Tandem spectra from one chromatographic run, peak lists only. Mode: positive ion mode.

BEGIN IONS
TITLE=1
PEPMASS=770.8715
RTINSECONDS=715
226.9498 999
430.9095 311
362.9249 222
158.9638 124
200.9513 104
498.8902 58
209.0768 53
90.9751 49
197.0744 47
336.9296 46
164.0770 44
267.1165 42
294.9376 41
529.2261 40
768.3922 39
295.1425 38
711.6658 38
265.1042 35
END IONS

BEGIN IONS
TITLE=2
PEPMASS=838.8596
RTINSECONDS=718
226.9516 999
430.9122 879
362.9255 469
216.9195 162
158.9627 155
498.8993 152
336.9283 93
634.8577 92
431.9154 90
268.9575 71
164.0804 69
363.9273 65
566.8896 61
538.2854 59
200.9463 58
205.0775 56
267.1199 56
153.0470 54
END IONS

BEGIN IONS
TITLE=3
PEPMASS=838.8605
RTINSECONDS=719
226.9496 999
430.9128 876
362.9248 694
498.8971 192
566.8844 156
294.9387 146
90.9752 138
158.9613 125
267.1101 102
363.9254 101
431.9095 88
227.9545 80
499.9066 73
193.0810 69
237.1106 69
175.0360 65
195.0990 55
336.9293 55
END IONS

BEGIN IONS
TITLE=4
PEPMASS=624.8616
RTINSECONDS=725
622.0278 999
623.0309 155
226.9505 153
540.0013 146
216.9224 116
158.9629 81
477.9929 54
475.9897 50
200.9490 48
237.1069 41
123.0416 36
455.9910 36
558.0170 31
END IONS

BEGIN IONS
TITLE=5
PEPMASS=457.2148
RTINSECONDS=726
123.0397 999
137.0560 571
237.1077 463
197.0761 406
121.0613 291
267.1171 270
90.9755 265
193.0807 256
195.0980 218
253.1035 183
454.2106 180
251.1214 177
179.0665 164
181.0825 164
455.2282 159
323.1467 146
209.0768 146
223.0929 136
END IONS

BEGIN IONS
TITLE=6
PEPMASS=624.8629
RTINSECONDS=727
622.0266 999
623.0299 176
226.9498 151
540.0119 119
216.9211 115
158.9640 79
477.9874 56
123.0396 43
193.0802 41
558.0212 36
END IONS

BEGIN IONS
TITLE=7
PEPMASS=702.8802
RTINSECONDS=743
226.9500 999
158.9616 214
362.9265 150
200.9508 72
430.9105 71
700.6212 46
294.9408 46
123.0422 39
699.6476 38
336.9290 37
END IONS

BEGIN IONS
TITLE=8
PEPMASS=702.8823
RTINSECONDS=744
226.9507 999
362.9265 257
158.9626 189
430.9139 78
294.9431 70
227.9544 66
699.6343 52
123.0407 45
200.9558 45
90.9756 44
249.1507 41
237.1055 35
216.9195 34
253.1059 31
265.1046 31
END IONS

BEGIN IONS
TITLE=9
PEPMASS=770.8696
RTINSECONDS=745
226.9491 999
430.9103 424
362.9266 337
200.9497 146
294.9354 145
158.9618 141
209.0785 118
409.2133 102
227.9521 95
295.1517 84
498.8972 71
123.0403 65
767.6478 62
237.1051 62
221.1119 60
363.9208 60
465.2328 57
253.1008 56
END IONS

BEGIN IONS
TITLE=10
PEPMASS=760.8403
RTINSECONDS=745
226.9515 999
216.9221 364
352.8996 260
420.8818 169
158.9613 157
195.0974 133
200.9499 126
354.8944 114
218.9195 112
488.8765 105
362.9280 100
90.9759 99
757.3807 90
757.6683 86
430.9127 82
423.2057 81
277.1023 74
123.0404 71
END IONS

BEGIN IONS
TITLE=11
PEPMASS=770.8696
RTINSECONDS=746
226.9497 999
362.9258 606
430.9111 207
294.9379 111
158.9627 101
498.8894 86
297.0005 75
200.9540 65
399.1957 59
767.7192 58
295.1139 58
352.8925 55
237.1128 53
441.2061 52
209.0742 51
566.8867 46
194.0887 42
397.2003 40
END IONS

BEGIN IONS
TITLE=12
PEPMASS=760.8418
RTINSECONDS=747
226.9505 999
352.8937 426
216.9196 288
362.9264 216
420.8835 196
218.9197 156
422.8775 131
354.9021 106
488.8759 103
223.0894 72
404.9102 72
430.9122 72
498.8948 71
200.9519 65
378.9155 65
758.3759 58
231.0621 56
697.6505 49
END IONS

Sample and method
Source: Homo sapiens
Instrument: maXis
Study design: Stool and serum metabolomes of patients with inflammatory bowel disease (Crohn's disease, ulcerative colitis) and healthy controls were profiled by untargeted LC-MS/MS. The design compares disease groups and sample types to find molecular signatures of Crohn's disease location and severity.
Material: feces
Clinical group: healthy
Data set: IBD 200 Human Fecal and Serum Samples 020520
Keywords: human, fecal, IBD
